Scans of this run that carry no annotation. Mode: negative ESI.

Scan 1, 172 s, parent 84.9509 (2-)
# Mass;RelativeIntensity
51.2183;1.1
52.2076;1.0
55.0597;1.0
56.8092;1.2
61.9203;1.2
62.6360;1.1
64.7741;1.3
65.4800;1.2
66.3886;1.2
68.9559;2.0
73.1063;1.2
84.9510;100.0
92.2763;1.3

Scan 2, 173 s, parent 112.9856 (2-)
# Mass;RelativeIntensity
68.9953;100.0
112.9856;8.3

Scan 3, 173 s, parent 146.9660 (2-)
# Mass;RelativeIntensity
61.9879;100.0
91.6327;1.4
96.0792;1.1
117.1034;1.2
117.3321;1.0
146.9664;1.6

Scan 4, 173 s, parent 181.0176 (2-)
# Mass;RelativeIntensity
56.0097;1.4
58.9457;1.5
61.3850;1.5
79.9571;16.7
83.5071;2.1
90.5868;1.6
95.9525;2.0
96.9601;35.3
104.9618;1.9
111.2301;1.6
115.8790;1.6
117.3637;1.6
129.4050;1.7
148.9915;8.4
151.0072;28.0
181.0178;100.0
189.4197;2.1
194.0318;1.8

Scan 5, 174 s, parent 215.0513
# Mass;RelativeIntensity
52.0583;1.0
52.9458;0.9
114.0674;1.1
183.9386;1.2
187.0350;1.6
215.0515;100.0

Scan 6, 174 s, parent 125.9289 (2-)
# Mass;RelativeIntensity
50.6052;1.4
51.4370;1.6
66.6745;1.5
68.1316;1.7
70.1445;1.7
72.4857;1.6
77.5619;1.7
111.5463;1.8
114.9371;1.7
118.8444;1.6
121.5164;1.6
125.9290;100.0
128.4331;1.8

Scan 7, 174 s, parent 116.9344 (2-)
# Mass;RelativeIntensity
73.0292;5.0
99.9258;50.6
116.9345;100.0

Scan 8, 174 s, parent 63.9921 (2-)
# Mass;RelativeIntensity
63.9620;1.0
63.9921;100.0

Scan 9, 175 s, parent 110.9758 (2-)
# Mass;RelativeIntensity
79.9571;9.2
80.9649;1.6
95.9523;2.0
110.9758;100.0

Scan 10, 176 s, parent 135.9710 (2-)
# Mass;RelativeIntensity
79.9570;0.6
80.9650;7.8
93.3153;0.5
105.9604;2.4
109.9421;3.6
135.9711;100.0

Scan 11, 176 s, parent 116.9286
# Mass;RelativeIntensity
73.0292;1.2
99.9258;10.1
116.9287;100.0

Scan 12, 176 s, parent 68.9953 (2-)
# Mass;RelativeIntensity
55.4245;0.8
57.1983;0.9
58.9517;0.8
63.9569;1.0
68.9954;100.0

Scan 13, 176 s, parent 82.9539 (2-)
# Mass;RelativeIntensity
51.9248;0.5
55.2041;0.7
56.9398;0.5
63.9774;0.5
66.9588;3.9
69.3315;0.6
75.1292;0.6
82.9539;100.0
84.7334;0.6

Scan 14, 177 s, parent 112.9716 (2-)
# Mass;RelativeIntensity
68.9953;100.0
81.9530;3.2
91.6331;2.0
112.9716;51.0

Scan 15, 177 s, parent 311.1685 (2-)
# Mass;RelativeIntensity
50.6076;1.7
54.8432;2.0
60.2045;1.8
66.1156;2.2
69.3396;2.3
70.4580;2.0
89.3197;2.0
92.1819;2.0
96.9601;13.5
107.4836;2.1
117.5250;2.1
150.5258;2.3
181.1588;2.0
250.6130;2.9
264.0905;16.2
268.1617;3.0
311.1687;100.0

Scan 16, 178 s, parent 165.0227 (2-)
# Mass;RelativeIntensity
55.0436;1.7
60.3231;2.0
62.1920;1.8
66.3719;1.8
66.6188;1.6
67.7917;1.7
69.0526;2.0
70.7079;1.8
70.9311;1.8
84.3691;2.0
85.9774;1.9
88.1893;2.1
96.7877;2.0
96.9601;98.3
120.7648;2.2
131.3404;2.2
165.0229;100.0
167.5327;2.1

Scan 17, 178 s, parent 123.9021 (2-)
# Mass;RelativeIntensity
56.6001;0.5
70.4920;0.7
73.7685;0.6
81.5643;0.6
82.0051;0.7
91.6332;1.8
97.8488;0.8
104.2410;0.8
106.4740;0.6
123.9021;100.0
129.1791;0.6

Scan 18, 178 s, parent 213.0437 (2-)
# Mass;RelativeIntensity
75.6815;1.7
96.9601;40.7
102.0552;1.9
106.7726;2.0
110.8551;1.7
115.7443;2.0
116.6621;1.9
123.4931;2.2
126.8268;1.8
126.9927;1.8
136.8860;1.8
149.7547;1.8
150.6687;2.0
170.9454;1.9
185.0375;4.8
190.5238;1.8
213.0440;100.0
220.0273;2.0

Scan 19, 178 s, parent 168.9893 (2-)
# Mass;RelativeIntensity
54.8402;11.1
56.7280;14.5
60.5564;12.3
61.2793;14.0
66.0001;14.1
67.0226;14.9
67.3181;12.7
73.2747;13.2
91.6333;32.3
98.8195;16.4
110.9759;32.1
115.3549;13.5
127.7650;14.8
128.0688;15.2
141.7521;15.6
150.0088;14.5
168.9897;100.0
188.2627;15.3

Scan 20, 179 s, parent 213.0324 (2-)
# Mass;RelativeIntensity
52.2939;2.2
52.5464;2.4
58.1343;2.5
68.2173;2.1
75.6971;2.5
85.0721;2.3
89.1733;2.3
96.9600;74.1
125.8022;2.9
165.0324;3.0
172.8425;2.5
176.2976;2.8
181.0173;4.0
185.0376;4.8
192.6885;3.2
213.0328;100.0
218.7020;2.7

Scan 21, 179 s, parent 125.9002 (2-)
# Mass;RelativeIntensity
58.4033;1.2
59.7205;1.1
67.6564;1.2
79.0558;1.3
91.6337;1.3
110.5710;1.2
112.2927;1.6
117.1126;1.4
124.2369;1.7
125.8998;100.0
144.2881;1.4

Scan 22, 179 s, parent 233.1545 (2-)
# Mass;RelativeIntensity
52.6373;2.4
54.1762;2.4
60.5553;2.3
61.4713;2.5
68.5777;2.7
83.6841;3.1
93.7552;2.6
107.1203;3.0
108.0217;3.8
108.6940;2.7
113.2596;2.6
141.0016;5.8
150.7741;2.9
160.1871;3.4
192.5396;2.9
233.1546;100.0

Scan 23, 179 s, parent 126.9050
# Mass;RelativeIntensity
52.0556;1.8
58.0693;1.8
83.0501;2.1
99.0721;2.1
126.9051;100.0

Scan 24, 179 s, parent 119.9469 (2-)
# Mass;RelativeIntensity
55.0458;2.5
61.9878;100.0
62.7931;2.6
64.5474;2.6
66.2992;2.4
71.4155;2.3
79.9570;6.6
80.0376;2.4
84.6044;2.6
85.4009;2.4
90.1408;2.7
91.6322;3.7
98.8039;2.9
106.8675;2.9
110.9422;2.9
125.6513;2.8
129.1771;2.6
129.2639;2.7

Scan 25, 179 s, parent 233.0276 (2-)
# Mass;RelativeIntensity
56.1444;2.4
57.6292;2.7
65.0303;2.4
79.5714;3.0
91.6320;2.8
94.5911;3.0
95.0821;3.1
108.0217;4.7
131.0891;3.1
139.5790;3.3
141.0015;5.8
151.1381;2.9
156.3822;3.5
184.6994;3.3
194.0091;3.2
222.6658;3.1
224.1387;3.2
233.0279;100.0

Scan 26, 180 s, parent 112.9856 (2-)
# Mass;RelativeIntensity
68.9953;100.0
81.9530;7.7
97.9482;1.1

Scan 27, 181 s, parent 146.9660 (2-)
# Mass;RelativeIntensity
51.9619;1.0
61.9878;100.0
67.7584;1.0
69.6127;1.0
75.0750;1.2
76.0240;1.3
79.6050;1.1
91.6323;5.6
91.6348;1.2
105.2060;1.2
108.5717;1.0
135.8661;1.4
138.4869;1.5
139.1328;1.2
146.9661;1.7
158.3783;1.1

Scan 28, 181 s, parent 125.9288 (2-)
# Mass;RelativeIntensity
50.1918;1.4
51.4518;1.3
53.3199;1.7
53.3500;1.4
54.0704;1.3
65.4114;1.3
65.9243;1.7
66.8587;1.3
68.3635;1.6
68.8718;1.8
70.7525;1.6
76.0963;1.6
83.5530;1.5
94.8232;1.7
101.3838;2.1
110.0715;1.6
125.9289;100.0
144.7801;1.7

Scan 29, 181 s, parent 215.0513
# Mass;RelativeIntensity
59.9503;1.5
139.9072;1.5
176.8798;1.9
187.0347;2.0
198.7976;1.8
208.7702;1.7
215.0515;100.0

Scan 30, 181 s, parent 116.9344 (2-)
# Mass;RelativeIntensity
99.9258;47.5
116.9345;100.0

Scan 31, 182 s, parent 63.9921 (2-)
# Mass;RelativeIntensity
63.9619;1.7
63.9921;100.0

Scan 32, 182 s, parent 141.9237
# Mass;RelativeIntensity
65.9833;2.4
99.9258;100.0
108.9041;2.5
109.9340;67.5
135.9546;3.1
141.9238;25.5

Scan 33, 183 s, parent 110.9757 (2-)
# Mass;RelativeIntensity
79.9571;9.1
80.9649;1.4
95.9522;2.1
110.9758;100.0

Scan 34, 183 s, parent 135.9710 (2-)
# Mass;RelativeIntensity
50.1752;0.5
80.9649;5.9
105.9604;2.0
109.9420;3.4
135.9711;100.0

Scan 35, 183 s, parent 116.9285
# Mass;RelativeIntensity
73.0291;0.7
99.9258;11.3
116.9286;100.0

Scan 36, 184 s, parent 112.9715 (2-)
# Mass;RelativeIntensity
68.9953;82.7
81.9529;7.1
82.9607;1.0
97.9480;3.2
112.9716;100.0

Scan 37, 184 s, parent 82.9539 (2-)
# Mass;RelativeIntensity
50.3776;0.6
50.7232;0.6
57.3623;0.6
57.6275;0.5
58.1630;0.6
66.9588;3.6
79.1362;0.6
82.9539;100.0

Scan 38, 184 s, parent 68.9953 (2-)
# Mass;RelativeIntensity
50.4030;1.7
50.6946;1.8
59.3166;1.8
68.9953;100.0
77.4724;2.0
86.1915;2.0

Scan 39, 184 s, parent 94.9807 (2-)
# Mass;RelativeIntensity
56.2357;1.0
60.7028;1.0
60.7505;1.0
74.5114;1.4
79.9571;24.3
85.6721;1.4
94.9808;100.0
100.4212;1.1

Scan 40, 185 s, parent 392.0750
# Mass;RelativeIntensity
63.9850;1.8
64.9083;1.7
68.9210;1.8
71.1000;2.0
161.0246;55.3
237.7644;2.1
247.1190;2.1
250.0637;19.7
268.2726;2.4
307.0978;100.0

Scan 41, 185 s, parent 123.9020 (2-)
# Mass;RelativeIntensity
50.0553;0.6
53.5428;0.7
53.7166;0.7
56.4059;0.7
58.8539;0.6
58.8920;0.6
62.8912;0.7
64.0854;0.8
66.8480;0.7
67.9060;0.7
73.1138;0.7
79.8756;0.7
80.1892;0.7
86.2946;0.8
104.9801;0.8
123.9021;100.0
132.8653;0.8
133.6884;0.8

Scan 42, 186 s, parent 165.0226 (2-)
# Mass;RelativeIntensity
57.2596;3.8
66.4407;3.8
96.9601;100.0
99.0926;4.2
101.0616;3.7
106.4717;4.8
108.8313;4.0
115.7570;5.0
121.0296;6.7
129.5501;4.1
152.2999;4.2
160.0990;4.0
165.0227;98.1

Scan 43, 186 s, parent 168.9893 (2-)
# Mass;RelativeIntensity
53.3377;8.0
61.1465;8.8
74.6968;8.8
78.6935;9.2
80.6499;8.8
88.6564;9.4
91.6334;9.4
110.9757;13.1
113.9599;9.6
143.1133;9.6
168.9893;100.0

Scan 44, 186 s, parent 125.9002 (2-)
# Mass;RelativeIntensity
51.7445;1.0
53.2992;1.1
56.2770;1.0
58.8553;1.1
63.8639;1.0
74.0856;1.1
75.8257;1.1
82.0362;1.2
83.7530;1.2
87.4709;1.1
95.1204;1.2
115.7904;1.2
125.8998;100.0

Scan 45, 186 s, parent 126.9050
# Mass;RelativeIntensity
66.0617;1.7
98.9561;1.7
126.9051;100.0

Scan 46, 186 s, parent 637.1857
# Mass;RelativeIntensity
55.9659;2.4
57.0340;3.5
100.8923;2.2
115.1385;2.4
142.9147;2.5
161.0244;61.2
204.9194;2.7
250.0639;18.6
261.7231;2.8
280.0872;2.7
307.0977;100.0
336.6754;3.1
356.8524;2.8
569.5016;3.4

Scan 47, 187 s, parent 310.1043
# Mass;RelativeIntensity
57.0340;7.1
58.0374;4.7
61.0454;4.3
96.9599;5.0
99.1281;4.7
161.0245;29.3
162.0280;43.7
163.0288;43.7
164.0326;33.4
196.9445;5.8
251.0671;8.0
252.0701;25.7
253.0719;58.9
261.3290;5.8
310.1060;100.0

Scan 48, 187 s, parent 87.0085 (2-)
# Mass;RelativeIntensity
56.4360;76.2
61.8760;78.1
62.9569;78.4
70.8578;90.2
76.3722;80.9
82.8812;90.8
90.5142;100.0
94.1637;96.4
103.5878;93.5

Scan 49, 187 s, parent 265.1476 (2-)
# Mass;RelativeIntensity
59.3747;5.3
79.9570;11.5
88.9258;5.6
92.2077;5.9
93.2343;5.3
96.9601;37.3
98.6431;5.2
100.5086;5.2
105.8638;5.6
126.4925;6.4
137.1952;6.3
139.6792;6.7
149.1488;6.5
149.1568;5.9
160.8365;6.0
200.6554;6.4
232.2418;7.3
265.1479;100.0

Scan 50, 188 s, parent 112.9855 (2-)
# Mass;RelativeIntensity
61.5021;1.5
64.3226;1.6
67.2939;1.6
68.9953;100.0
72.1983;1.5
78.0338;1.5
78.8207;1.9
79.9572;1.8
81.1319;1.7
81.9529;18.8
82.9608;3.3
97.9481;7.3
120.9639;1.6

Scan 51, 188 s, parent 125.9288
# Mass;RelativeIntensity
52.0419;1.4
75.9611;1.5
85.0352;1.6
125.9289;100.0

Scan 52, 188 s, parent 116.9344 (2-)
# Mass;RelativeIntensity
99.9258;29.4
116.9345;100.0

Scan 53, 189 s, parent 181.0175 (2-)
# Mass;RelativeIntensity
63.1152;3.6
79.9570;20.2
85.7455;3.6
86.4778;3.2
91.6324;6.4
92.4216;3.4
96.9600;40.3
97.3014;3.6
112.5738;3.3
125.2820;3.4
133.6901;4.1
138.9518;3.5
148.9916;4.3
151.0072;15.5
165.3507;3.5
177.8592;4.0
178.2357;3.4
181.0178;100.0

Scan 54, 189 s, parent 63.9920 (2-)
# Mass;RelativeIntensity
53.4751;0.5
63.9921;100.0
82.4005;0.5

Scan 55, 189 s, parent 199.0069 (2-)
# Mass;RelativeIntensity
64.3746;4.4
69.3397;4.1
76.9371;3.9
77.9887;4.4
79.5970;4.0
92.3031;4.6
126.5807;4.5
130.4357;4.1
135.0453;7.2
141.5316;4.6
155.7190;4.7
156.1025;4.6
156.8134;4.6
158.0519;5.0
163.2359;4.6
181.8466;4.3
182.6689;4.7
199.0071;100.0

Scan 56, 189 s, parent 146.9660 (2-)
# Mass;RelativeIntensity
55.8898;4.0
56.5563;3.6
57.1188;4.4
60.8558;3.7
61.9878;100.0
62.8390;4.0
67.3523;4.6
70.1443;3.7
84.1948;3.9
101.6881;4.8
125.0828;5.0
128.8209;5.3
146.9661;6.1
150.2672;4.7

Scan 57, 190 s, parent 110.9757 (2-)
# Mass;RelativeIntensity
79.9571;8.7
80.9649;1.5
95.9522;2.3
110.9758;100.0

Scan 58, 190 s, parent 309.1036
# Mass;RelativeIntensity
57.0340;19.9
58.0373;4.3
58.9801;0.8
59.0382;0.8
108.0468;0.8
117.0346;3.2
159.1644;0.7
161.0246;40.4
162.0279;69.8
163.0290;39.1
224.0801;1.3
225.0821;3.2
250.0635;8.6
251.0669;24.5
252.0697;68.0
309.1037;100.0

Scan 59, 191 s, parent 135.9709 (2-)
# Mass;RelativeIntensity
80.9649;7.3
105.9604;2.6
109.9420;2.5
135.9711;100.0

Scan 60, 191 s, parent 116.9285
# Mass;RelativeIntensity
99.9258;11.7
116.9286;100.0

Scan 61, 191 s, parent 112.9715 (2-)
# Mass;RelativeIntensity
59.8799;0.6
68.9953;22.6
81.9529;8.5
82.9608;0.7
97.9480;2.2
112.9716;100.0
127.2164;0.5

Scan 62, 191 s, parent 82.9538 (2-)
# Mass;RelativeIntensity
57.7270;0.9
66.9587;4.2
70.5944;1.0
82.9539;100.0
86.0807;0.9
91.7836;0.9
103.3447;1.0

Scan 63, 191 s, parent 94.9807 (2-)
# Mass;RelativeIntensity
51.7648;0.9
56.4138;0.8
59.1499;1.1
62.4629;1.0
64.9456;1.1
65.7401;1.2
71.5365;1.0
76.4292;1.0
79.9571;27.3
94.9808;100.0
106.2918;1.0

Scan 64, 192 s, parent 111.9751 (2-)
# Mass;RelativeIntensity
51.8483;2.7
55.6500;2.3
57.9230;2.7
60.5285;3.4
66.5369;2.7
68.6336;3.2
75.5721;3.1
79.9571;5.6
80.9565;6.2
106.4310;3.1
109.5575;2.6
111.9752;100.0

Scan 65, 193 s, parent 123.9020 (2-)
# Mass;RelativeIntensity
50.0732;0.7
55.2204;0.7
59.4769;0.9
81.7756;0.9
91.6328;0.9
123.9021;100.0
142.8657;1.0

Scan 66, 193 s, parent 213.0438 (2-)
# Mass;RelativeIntensity
50.7837;2.0
58.4360;2.2
88.7503;2.3
90.5811;2.5
91.6329;3.6
96.9600;48.4
101.3230;2.2
113.2087;2.6
121.2282;2.7
142.3939;2.4
143.4877;2.1
152.1815;2.1
164.3491;2.1
171.6612;2.7
180.5037;2.1
184.8135;2.1
213.0438;100.0
225.1899;2.5

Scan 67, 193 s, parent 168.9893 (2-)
# Mass;RelativeIntensity
57.1124;8.8
59.5847;9.0
60.2065;8.4
60.9036;7.2
70.2548;8.0
80.1158;10.0
91.6334;11.2
93.4438;9.8
102.3683;9.2
105.8303;8.3
108.5188;9.4
118.3289;8.9
124.0822;11.8
135.2584;9.6
168.9895;100.0
179.0440;12.0

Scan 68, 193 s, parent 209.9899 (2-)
# Mass;RelativeIntensity
65.1798;4.6
77.3613;4.4
80.9649;100.0
95.7090;4.2
99.0758;4.6
105.9966;4.7
108.3582;4.8
111.7610;4.4
128.0177;8.0
133.9919;12.3
144.0512;4.5
144.8204;4.4
146.0835;4.6
148.5351;4.3
152.9439;4.6
160.4466;4.6
186.0628;5.0
209.9899;80.1

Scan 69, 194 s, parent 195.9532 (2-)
# Mass;RelativeIntensity
51.7638;2.1
53.8718;2.5
55.5711;2.8
61.9878;5.8
76.1269;2.7
79.1752;2.8
79.3254;2.6
85.8038;2.3
91.6337;2.5
110.9758;100.0
117.1964;3.0
122.8368;2.8
154.7252;2.8
201.3875;3.7
208.4686;2.9

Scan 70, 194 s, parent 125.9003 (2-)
# Mass;RelativeIntensity
65.7527;1.3
66.3296;1.3
124.3571;1.7
125.8999;100.0
137.1358;1.5

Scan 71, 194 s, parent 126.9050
# Mass;RelativeIntensity
62.0268;2.6
63.9079;2.6
66.9966;2.3
83.1127;2.6
91.0220;2.6
98.9156;2.5
99.0089;3.1
126.9051;100.0

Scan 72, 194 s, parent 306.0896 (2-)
# Mass;RelativeIntensity
76.1837;11.4
77.8731;12.6
119.6266;13.4
126.8303;14.3
150.9148;13.4
160.4019;13.5
161.0245;100.0
197.6408;11.8
203.2231;12.3
215.0702;12.7
218.1581;13.8
223.1267;13.6
245.7680;12.4
247.2258;12.2
250.0637;56.1
274.5009;13.0
288.9871;12.2
311.8565;12.8

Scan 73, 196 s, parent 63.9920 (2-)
# Mass;RelativeIntensity
63.9921;100.0

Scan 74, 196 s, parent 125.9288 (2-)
# Mass;RelativeIntensity
55.9610;1.6
58.4503;1.6
59.3597;1.4
62.7733;1.7
63.2488;1.4
64.0043;1.5
68.4759;1.7
77.4297;2.0
79.2445;2.0
79.7037;1.6
91.2551;1.5
91.3021;1.9
92.7703;1.8
93.4135;1.8
94.1100;1.6
96.2643;1.6
105.7611;1.9
125.9289;100.0

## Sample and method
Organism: Mus musculus
Instrument: Thermo Exactive Plus Orbitrap
Preparation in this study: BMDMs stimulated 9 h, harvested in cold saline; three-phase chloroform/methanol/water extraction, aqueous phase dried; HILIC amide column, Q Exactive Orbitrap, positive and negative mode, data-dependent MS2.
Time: 9 h
Treatment: cystine starvation plus LPS
Method: HILIC, negative mode
Genotype: wild type
Material: bone marrow-derived macrophages
Study: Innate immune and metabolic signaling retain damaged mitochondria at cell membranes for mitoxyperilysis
